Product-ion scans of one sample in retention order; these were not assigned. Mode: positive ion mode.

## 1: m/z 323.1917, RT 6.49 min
136.9971=100.0, 155.0077=13.9,
109.0025=13.5, 211.0682=3.9,
138.0008=3.1

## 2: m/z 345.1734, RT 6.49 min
105.0313=100.0, 163.0728=77.4,
345.1731=66.7, 289.1114=30.7,
233.0478=15.8, 164.0755=12.9,
106.0330=8.2, 215.0403=6.0,
290.1193=5.9, 206.1900=5.0,
184.0678=4.5, 95.0457=4.0,
105.0669=3.7, 135.0788=3.4

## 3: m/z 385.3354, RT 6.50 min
84.0790=100.0, 130.0833=64.3,
147.1113=28.5, 385.3360=22.0,
322.3038=8.1, 159.1149=7.9,
129.0992=7.7, 161.1309=7.0,
184.0701=6.9, 121.0980=5.4,
145.0978=5.2, 131.0856=5.0,
93.0670=4.6, 85.0850=4.4

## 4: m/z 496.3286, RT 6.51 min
184.0694=100.0, 104.1047=25.9,
496.3286=19.7, 124.9970=7.7,
185.0725=7.1, 86.0946=5.9,
313.2669=5.5, 478.3184=4.3,
258.1044=3.1

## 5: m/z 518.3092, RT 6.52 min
459.2375=100.0, 104.1046=56.2,
460.2409=27.9, 313.2667=23.8,
146.9783=20.5, 518.3093=18.7,
478.3188=14.2, 184.0694=13.4,
149.0562=8.4, 86.0943=7.2,
314.2693=6.0, 515.3019=3.9,
461.2430=3.8, 105.1071=3.3

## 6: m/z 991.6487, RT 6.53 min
496.3288=100.0, 497.3319=27.6,
991.6496=16.2, 184.0694=15.2,
104.1045=9.9, 498.3346=4.6,
478.3179=3.9

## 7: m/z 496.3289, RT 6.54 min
184.0697=100.0, 104.1048=24.4,
496.3293=18.4, 124.9972=7.1,
185.0728=6.6, 86.0948=5.5,
313.2674=5.0, 478.3192=4.1,
258.1048=2.9

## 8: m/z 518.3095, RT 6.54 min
459.2388=100.0, 104.1044=59.9,
184.0694=59.9, 313.2673=24.6,
460.2418=24.2, 146.9782=17.3,
518.3091=15.6, 149.0567=15.5,
478.3199=14.3, 86.0948=7.8,
515.3583=7.3, 516.3629=6.4,
314.2724=5.9, 515.3054=4.8

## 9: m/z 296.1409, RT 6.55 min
255.9977=100.0, 214.9352=62.0,
237.9875=26.7, 196.9257=26.2,
274.0079=24.1, 270.9611=21.0,
184.0695=19.9, 252.9505=17.9,
104.1053=15.0, 188.9203=14.2,
240.9510=12.9, 182.0402=11.9,
232.9462=11.6, 138.0533=11.4

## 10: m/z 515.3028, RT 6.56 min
459.2389=100.0, 104.1046=46.6,
313.2672=27.6, 146.9783=21.3,
149.0561=21.0, 460.2431=16.8,
86.0945=15.5, 211.2013=12.6,
513.3408=10.8, 478.3162=10.1,
184.0704=9.7, 105.0305=7.8,
268.2224=7.7, 212.0867=6.7

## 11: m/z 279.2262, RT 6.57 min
81.0686=100.0, 95.0833=78.1,
109.0986=39.3, 67.0542=39.0,
215.0186=25.2, 93.0673=24.5,
107.0833=22.4, 79.0530=21.9,
135.1134=20.2, 121.0978=17.3,
131.0820=15.9, 133.0971=15.4,
197.0090=14.3, 123.1150=13.7

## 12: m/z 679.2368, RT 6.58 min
337.0979=100.0, 365.1286=65.3,
338.1013=21.9, 366.1325=14.1,
337.1924=2.7, 339.1051=2.6

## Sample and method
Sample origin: Homo sapiens
Acquired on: maXis
Preparation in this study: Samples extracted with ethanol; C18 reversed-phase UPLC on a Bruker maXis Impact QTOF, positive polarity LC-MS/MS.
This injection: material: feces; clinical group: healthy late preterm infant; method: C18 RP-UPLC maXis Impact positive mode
